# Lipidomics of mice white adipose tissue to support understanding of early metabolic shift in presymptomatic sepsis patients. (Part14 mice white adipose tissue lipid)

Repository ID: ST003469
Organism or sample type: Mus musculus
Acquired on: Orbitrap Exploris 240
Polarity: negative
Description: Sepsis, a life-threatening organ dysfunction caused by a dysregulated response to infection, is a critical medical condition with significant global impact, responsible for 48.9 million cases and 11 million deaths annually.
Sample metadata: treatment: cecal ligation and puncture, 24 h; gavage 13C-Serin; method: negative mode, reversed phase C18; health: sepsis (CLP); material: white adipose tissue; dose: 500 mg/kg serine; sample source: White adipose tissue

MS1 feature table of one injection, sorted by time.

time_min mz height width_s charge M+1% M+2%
14.29 1253.213 3.7e5 8 - - -
14.29 1371.161 3.2e5 14 - - -
14.29 766.400 2.9e5 3 - - -
14.29 1358.186 2.6e5 14 1 59 -
14.29 756.372 2.1e5 3 - - -
14.29 768.398 2.0e5 3 - - -
14.29 758.369 2.0e5 3 - - -
14.29 1443.247 2.0e5 5 1 108 -
14.29 225.897 1.9e5 10 - - -
14.29 757.504 1.7e5 3 - - -
14.29 210.950 1.5e5 11 - - -
14.29 1314.193 1.5e5 7 - - -
14.30 1355.190 1.1e6 14 1 76 -
14.30 1353.191 6.9e5 14 - - -
14.30 803.105 2.5e5 9 1 74 -
14.30 1431.122 1.8e5 22 - - -
14.30 1329.191 1.7e5 6 1 58 47
14.30 940.670 1.5e5 3 - - -
14.30 862.652 1.4e5 3 - - -
14.31 1415.145 3.7e5 12 1 81 75
14.31 1414.152 2.6e5 7 - - -
14.31 1144.206 2.5e5 3 1 96 75
14.31 1338.262 2.3e5 5 - - -
14.31 1427.109 1.9e5 9 - - -
14.32 1258.287 9.5e5 3 1 88 56
14.32 1257.287 7.2e5 5 - - -
14.32 1286.245 3.8e5 3 1 84 78
14.32 1429.115 3.1e5 18 - - -
14.32 1326.196 2.4e5 6 1 115 92
14.32 1185.326 2.1e5 3 1 78 73
14.32 1413.153 1.5e5 7 - - -
14.33 1268.176 1.1e6 4 1 84 81
14.33 1276.213 8.1e5 5 1 100 -
14.33 1266.181 6.0e5 3 - - -
14.33 1258.152 3.6e5 5 1 86 90
14.33 1257.151 2.3e5 4 - - -
14.33 711.559 1.9e5 4 - - -
14.33 1256.150 1.9e5 5 - - -
14.33 1481.143 1.5e5 8 1 127 -
14.34 239.949 1.5e5 11 - - -
14.35 1308.277 5.7e5 3 1 95 72
14.35 1307.276 3.9e5 5 - - -
14.35 1375.260 1.7e5 6 1 110 -
14.37 219.845 2.5e5 8 - - -
14.38 1348.156 1.5e5 8 - - -
14.39 205.840 2.0e5 7 - - -
14.40 709.610 9.6e5 3 1 42 13
14.40 760.607 4.4e5 3 1 51 -
14.40 1421.173 3.9e5 10 1 132 -
14.40 771.479 3.0e5 3 1 64 69
14.40 781.508 3.0e5 4 1 53 44
14.40 791.536 2.0e5 3 1 45 -
14.40 705.597 1.6e5 3 - - -
14.40 221.842 1.5e5 9 - - -
14.41 1372.170 2.9e5 22 1 61 -
14.41 1344.162 2.8e5 10 1 119 108
14.41 207.837 2.1e5 6 - - -
14.42 1426.173 2.5e5 7 - - -
14.42 261.892 1.9e5 7 - - -
14.43 666.604 1.3e6 4 1 47 15
14.43 856.687 4.5e5 5 1 66 -
14.43 656.575 4.3e5 3 1 47 34
14.43 1343.161 2.1e5 11 - - -
14.43 676.625 1.8e5 4 - - -
14.44 1489.230 6.0e5 7 1 66 -
14.44 1313.192 3.2e5 15 - - -
14.44 1302.245 2.9e5 5 1 128 95
14.44 1226.223 2.8e5 5 1 71 -
14.44 1267.230 2.7e5 9 1 87 62
14.44 1223.227 2.1e5 6 1 80 105
14.45 1189.247 1.4e6 4 1 75 -
14.45 1307.185 1.2e6 20 1 118 -
14.45 1098.202 1.1e6 4 1 88 63
14.45 1187.251 1.1e6 4 1 100 -
14.45 1097.200 9.0e5 4 - - -
14.45 1192.237 4.7e5 5 - - -
14.45 861.704 2.3e5 5 - - -
14.46 387.097 1.1e6 3 1 30 19
14.46 1221.132 1.1e6 16 - - -
14.46 1421.345 6.9e5 4 1 115 106
14.46 965.194 6.4e5 5 - - -
14.46 1340.265 4.8e5 7 - - -
14.46 1410.322 3.2e5 4 1 61 -
14.46 1371.154 3.1e5 5 1 81 -
14.46 203.074 2.5e5 4 - - -
14.46 875.145 2.5e5 4 1 84 61
14.46 877.215 2.2e5 5 1 77 94
14.46 951.232 2.0e5 4 1 68 59
14.46 582.880 1.7e5 7 - - -
14.46 1240.144 1.6e5 5 - - -
14.46 508.876 1.6e5 19 - - -
14.47 240.059 1.2e6 4 1 13 -
14.47 1463.331 1.2e6 5 1 137 -
14.47 241.056 9.7e5 3 - - -
14.47 1233.257 7.1e5 5 1 116 -
14.47 203.087 7.0e5 4 - - -
14.47 966.194 6.4e5 4 1 80 54
14.47 1099.273 5.8e5 4 1 109 -
14.47 298.047 3.6e5 3 - - -
14.47 1396.573 3.4e5 3 1 124 -
14.47 1173.288 3.3e5 4 1 106 108
14.47 1443.233 3.0e5 5 1 55 74
14.47 1223.131 3.0e5 6 1 47 36
14.47 299.044 2.8e5 3 - - -
14.47 514.893 2.7e5 5 - - -
14.47 1025.250 2.6e5 4 1 80 82
14.47 1395.571 2.4e5 3 - - -
14.47 1408.324 1.9e5 4 1 105 -
14.47 1263.142 1.9e5 6 1 119 96
14.47 803.197 1.9e5 4 - - -
14.47 201.071 1.8e5 4 - - -
14.47 804.197 1.8e5 3 1 49 -
14.47 576.863 1.6e5 7 - - -
14.47 424.911 1.6e5 5 - - -
14.48 1457.203 4.4e5 18 1 119 -
14.48 1494.264 3.8e5 5 1 120 -
14.50 1484.235 8.8e5 6 1 125 -
14.50 1474.207 8.5e5 7 1 130 -
14.50 1341.265 3.3e5 6 1 72 36
14.50 1491.230 2.1e5 6 1 77 -
14.51 873.706 2.8e5 6 1 51 -
14.51 694.626 1.5e5 3 - - -
14.55 1384.110 5.0e5 5 1 68 60
14.55 1382.111 2.7e5 5 1 123 -
14.55 205.840 1.9e5 8 - - -
14.55 1373.080 1.6e5 3 1 128 -
14.55 261.892 1.6e5 10 - - -
14.56 1285.194 6.2e5 10 1 74 60
14.56 1361.211 5.4e5 7 1 126 -
14.56 207.837 2.0e5 5 - - -
14.56 219.845 2.0e5 10 - - -
14.56 215.868 1.6e5 10 - - -
14.57 1283.194 4.1e5 8 1 101 -
14.57 1444.079 2.0e5 5 1 106 71
14.58 1312.195 5.2e5 30 1 62 -
14.58 1371.161 2.6e5 12 - - -
14.58 1376.246 1.7e5 5 1 69 -
14.59 1163.164 2.3e5 6 - - -
14.59 1314.211 2.0e5 8 - - -
14.60 1234.257 1.2e6 5 1 99 73
14.60 1352.230 1.0e6 5 1 68 57
14.60 1233.257 9.4e5 5 - - -
14.60 1340.190 8.7e5 5 1 118 -
14.60 1330.172 3.4e5 5 1 111 -
14.60 1117.211 1.8e5 9 - - -
14.62 1332.172 6.9e5 5 1 92 91
14.62 1350.232 6.0e5 5 1 124 -
14.62 1331.305 5.8e5 5 1 114 -
14.62 1027.161 2.7e5 10 1 75 33
14.62 1360.262 2.3e5 3 - - -
14.63 1097.201 5.6e5 7 - - -
14.63 1224.228 2.8e5 5 1 113 100
14.63 1382.302 2.8e5 4 1 122 93
14.63 748.402 2.3e5 4 1 42 -
14.63 1381.303 2.0e5 3 - - -
14.64 1098.201 6.4e5 7 1 91 59
14.64 1301.245 3.4e5 6 1 108 -
14.64 1223.228 2.3e5 5 - - -
14.64 1324.142 1.8e5 3 - - -
14.69 1486.354 1.3e6 4 1 120 -
14.69 1293.225 9.9e5 4 1 113 -
14.69 240.059 8.8e5 3 1 7 -
14.69 680.619 7.8e5 4 1 52 15
14.69 241.056 5.4e5 4 - - -
14.69 387.097 4.2e5 3 1 31 -
14.69 1279.099 3.9e5 4 - - -
14.69 298.047 3.3e5 3 - - -
14.69 1470.611 2.5e5 3 1 122 107
14.69 1483.343 2.4e5 4 1 113 92
14.69 951.234 2.4e5 4 1 87 67
14.69 299.044 2.3e5 3 - - -
14.69 1100.274 2.3e5 5 1 70 56
14.69 878.216 2.2e5 3 1 72 31
14.69 1495.362 2.2e5 4 1 110 93
14.69 877.215 2.1e5 4 - - -
14.69 1248.306 2.1e5 4 1 121 100
14.69 1472.561 1.8e5 3 - - -
14.69 670.591 1.7e5 4 1 57 43
14.69 1099.273 1.6e5 3 - - -
14.69 372.901 1.5e5 5 - - -
14.69 644.850 1.5e5 5 - - -
14.70 1217.134 1.2e6 4 1 116 -
14.70 1397.237 1.1e6 10 1 136 -
14.70 1173.289 7.2e5 3 1 101 91
14.70 203.087 4.4e5 4 - - -
14.70 1312.188 3.6e5 3 1 46 -
14.70 446.905 2.4e5 45 - - -
14.70 203.074 1.6e5 3 - - -
14.71 743.139 8.7e5 6 1 76 50
14.71 1223.130 2.1e5 4 - - -
14.71 1237.148 2.1e5 5 - - -
14.71 1235.150 1.6e5 3 - - -
14.76 1298.170 3.1e5 3 1 80 64
14.76 1297.171 2.0e5 3 - - -
14.76 1375.247 1.6e5 10 - - -
14.76 1306.208 1.5e5 3 - - -
14.76 1437.210 1.5e5 33 1 81 -
14.77 1312.207 2.8e5 11 - - -
14.77 261.892 1.8e5 8 - - -
14.77 207.837 1.7e5 8 - - -
14.77 1451.261 1.5e5 8 1 118 -
14.78 219.845 2.2e5 8 - - -
14.79 1435.214 1.9e5 31 1 94 -
14.80 713.574 4.1e5 4 1 44 -
14.80 784.403 4.0e5 4 1 43 84
14.80 794.432 2.8e5 4 1 45 52
14.80 1281.097 1.6e5 5 - - -
14.80 225.897 1.6e5 9 - - -
14.81 1439.193 2.3e5 23 - - -
14.81 215.868 1.9e5 7 - - -
14.82 1173.289 2.5e5 4 1 105 105
14.82 205.840 1.8e5 9 - - -
14.83 1302.246 4.3e5 8 1 110 81
14.83 1301.247 3.1e5 9 - - -
14.84 1416.221 1.4e6 3 1 86 77
14.84 1424.250 4.4e5 3 1 118 -
14.84 1225.226 3.7e5 6 1 80 57
14.84 1223.227 2.5e5 5 1 105 -
14.84 803.105 1.6e5 7 - - -
14.86 1098.201 8.3e5 6 1 86 67
14.86 1097.201 7.2e5 7 - - -
14.86 1414.223 7.2e5 3 1 114 -
14.86 1406.192 4.7e5 3 1 89 91
14.86 1405.326 3.7e5 3 1 130 -
14.86 1026.162 2.9e5 9 - - -
14.86 1405.199 2.3e5 3 - - -
14.86 1287.193 2.1e5 5 1 80 42
14.86 1313.210 2.1e5 9 1 62 45
14.86 875.145 2.0e5 5 1 83 80
14.88 1369.149 3.4e5 6 - - -
14.89 1252.217 7.5e5 7 - - -
14.89 1367.143 2.0e5 6 - - -
14.89 1254.218 1.6e5 16 1 53 -
14.90 297.047 1.1e6 4 - - -
14.90 224.027 1.1e6 4 1 8 5
14.90 225.025 7.6e5 4 - - -
14.90 1440.193 3.0e5 21 1 116 97
14.90 240.059 2.7e5 4 - - -
14.90 241.056 2.0e5 4 - - -
14.90 298.047 1.9e5 4 - - -
14.90 951.232 1.8e5 4 1 91 69
14.90 1323.327 1.6e5 4 1 56 43
14.91 1337.268 8.1e5 9 1 117 -
14.93 694.635 8.6e5 5 1 46 17
14.93 684.606 2.4e5 4 1 43 40
14.93 711.625 1.5e5 4 1 50 -
14.96 219.845 2.0e5 8 - - -
14.96 1453.261 1.8e5 9 1 83 55
14.98 205.840 2.2e5 8 - - -
14.98 1301.244 1.9e5 5 1 107 -
14.98 261.892 1.9e5 8 - - -
14.98 215.868 1.6e5 8 - - -
14.98 1304.243 1.6e5 5 1 72 38
14.99 461.116 1.9e5 6 1 40 25
14.99 1101.200 1.4e5 5 - - -
15.01 1372.195 2.4e5 4 1 87 71
15.01 1380.225 1.4e5 17 1 115 109
15.03 207.837 2.1e5 8 - - -
15.06 1490.243 1.7e5 6 - - -
15.08 743.139 4.9e5 8 1 67 55
15.09 239.060 1.2e6 4 - - -
15.09 313.078 9.8e5 4 1 21 13
15.09 224.027 6.7e5 3 1 8 7
15.09 297.047 5.7e5 3 - - -
15.09 225.025 5.0e5 3 - - -
15.09 1277.301 1.9e5 7 1 114 -
15.09 240.058 1.6e5 4 - - -
15.09 241.056 1.5e5 3 - - -
15.18 205.840 2.0e5 7 - - -
15.18 207.837 2.0e5 7 - - -
15.19 215.868 1.6e5 7 - - -
15.20 1421.949 4.0e5 5 1 88 50
15.21 219.845 2.5e5 7 - - -
15.21 261.892 2.2e5 8 - - -
15.22 221.842 1.7e5 8 - - -
15.22 502.138 1.6e5 7 1 25 61
15.24 1469.947 5.8e5 4 1 89 47
15.27 239.060 9.7e5 5 - - -
15.27 313.078 6.0e5 5 1 23 -
15.27 224.027 4.5e5 4 1 7 -
15.27 297.047 3.4e5 4 - - -
15.27 225.025 3.4e5 4 - - -
15.27 1025.162 1.5e5 5 1 97 93
15.38 261.892 2.0e5 7 - - -
15.38 205.840 1.9e5 6 - - -
15.38 207.837 1.7e5 7 - - -
15.44 224.027 2.6e5 4 1 9 -
15.44 1423.964 2.3e5 5 1 83 35
15.44 297.047 2.2e5 4 - - -
15.44 225.025 2.0e5 4 - - -
15.47 1449.980 8.8e5 5 1 96 45
15.47 1471.962 2.4e5 5 1 92 50
15.55 207.837 2.1e5 7 - - -
15.55 205.840 1.8e5 7 - - -
15.59 223.028 1.3e6 5 - - -
15.59 297.047 1.5e5 5 - - -
15.59 224.027 1.5e5 5 - - -
15.69 1451.996 2.8e5 6 1 91 42
15.74 223.028 8.5e5 5 - - -
15.89 223.028 8.8e5 5 - - -
16.18 226.966 2.4e5 19 1 13 -
16.18 221.842 1.8e5 14 - - -
16.19 207.837 3.9e5 11 - - -
16.19 205.840 3.7e5 7 - - -
16.19 219.845 2.8e5 13 - - -
16.19 221.025 2.2e5 13 1 9 -
16.19 215.868 1.9e5 96 - - -
16.19 229.921 1.8e5 86 - - -
16.43 362.941 1.5e5 181 - - -
16.43 491.359 1.5e5 12 - - -
16.44 294.953 1.5e5 163 - - -
17.99 502.138 2.0e5 276 - - -
18.93 261.892 2.8e5 277 - - -
18.98 263.889 1.9e5 291 - - -
19.00 297.153 1.8e5 419 - - -
20.61 265.951 2.0e5 181 - - -
20.64 306.919 3.4e5 215 - - -
20.68 401.925 1.7e5 117 - - -
20.70 333.938 2.3e5 162 - - -
20.73 469.913 1.5e5 87 - - -
20.93 367.906 2.2e5 145 - - -
20.95 238.932 3.0e5 208 - - -
20.96 374.906 2.2e5 120 - - -
20.96 231.932 2.1e5 238 - - -
20.98 578.869 2.6e5 62 - - -
20.98 510.881 2.4e5 76 - - -
21.00 442.894 2.6e5 86 - - -
21.00 714.843 1.9e5 9 - - -
21.00 217.866 1.5e5 17 - - -
21.00 503.881 1.4e5 42 - - -
21.01 439.888 4.8e5 8 - - -
21.01 643.850 3.1e5 5 - - -
21.01 575.863 2.5e5 6 - - -
21.01 646.856 1.9e5 59 - - -
21.01 847.812 1.5e5 7 - - -
21.02 235.926 1.2e6 9 1 5 -
21.02 371.901 5.2e5 9 - - -
21.02 566.903 4.4e5 6 1 26 15
21.02 507.876 3.1e5 9 - - -
21.02 860.847 2.6e5 5 - - -
21.02 343.994 2.6e5 11 1 14 -
21.02 770.865 2.5e5 5 1 26 -
21.02 711.838 2.4e5 7 - - -
21.02 488.828 2.0e5 3 - - -
21.02 779.824 1.7e5 5 1 70 25
21.03 362.941 1.3e6 7 1 19 13
21.03 452.923 1.2e6 7 1 7 3
21.03 588.897 1.2e6 6 1 11 4
21.03 520.910 1.2e6 6 1 9 6
21.03 384.935 1.2e6 7 1 8 3
21.03 202.079 9.0e5 8 1 10 -
21.03 226.966 8.9e5 11 1 17 19
21.03 656.885 6.6e5 6 1 14 6
21.03 724.872 5.6e5 5 1 13 -
21.03 792.859 4.8e5 5 1 13 -
21.03 672.859 4.3e5 5 - - -
21.03 430.928 3.9e5 7 1 18 12
21.03 740.846 3.6e5 5 - - -
21.03 634.890 3.4e5 6 1 31 24
21.03 468.896 3.3e5 5 - - -
21.03 203.087 3.2e5 7 - - -
21.03 702.877 2.7e5 5 1 31 22
21.03 876.821 2.4e5 4 1 25 -
21.03 838.853 1.9e5 5 1 26 -
21.03 928.835 1.8e5 6 - - -
21.03 870.804 1.5e5 7 1 30 -
21.04 294.953 9.0e5 8 1 16 13
21.04 514.893 5.3e5 8 1 10 -
21.04 650.867 4.7e5 7 1 18 -
21.04 718.854 4.4e5 6 - - -
21.04 310.931 4.2e5 15 - - -
21.04 604.871 4.0e5 6 - - -
21.04 446.905 4.0e5 10 - - -
21.04 786.841 3.8e5 5 1 21 -
21.04 536.884 3.4e5 6 - - -
21.04 808.833 2.9e5 5 - - -
21.04 498.915 2.9e5 7 1 28 14
21.04 854.829 2.8e5 6 1 22 -
21.04 922.817 2.2e5 5 1 33 -
21.04 734.828 2.2e5 5 - - -
21.04 712.838 1.8e5 13 1 25 -
21.04 802.816 1.7e5 6 1 52 42
21.04 254.917 1.6e5 8 - - -
21.04 916.800 1.6e5 5 1 34 -
21.04 990.803 1.5e5 5 - - -
21.04 798.809 1.4e5 5 - - -
21.05 378.918 6.2e5 12 1 6 -
21.05 582.880 5.7e5 8 1 9 -
21.06 628.873 1.7e5 9 - - -
21.06 666.841 1.6e5 9 - - -
21.06 598.854 1.6e5 9 - - -
21.06 696.860 1.6e5 9 - - -
21.06 530.867 1.6e5 8 - - -
21.08 420.841 2.4e5 12 - - -
21.08 352.853 1.9e5 3 - - -
21.12 644.850 2.0e5 13 - - -
21.12 560.886 1.5e5 11 1 27 -
21.13 424.911 1.6e5 17 1 24 -
21.14 576.863 2.3e5 15 - - -
21.18 242.943 5.3e5 29 - - -
21.18 508.876 2.3e5 20 - - -
21.23 225.897 9.7e5 3 1 3 34
21.23 239.949 9.1e5 3 1 7 31
21.24 469.781 8.5e5 4 - - -
21.24 352.853 5.7e5 3 - - -
21.24 205.988 3.0e5 2 - - -
21.28 638.833 1.9e5 17 - - -
21.33 352.853 8.1e5 3 - - -
21.33 205.988 3.8e5 3 - - -
21.33 482.811 1.5e5 3 - - -
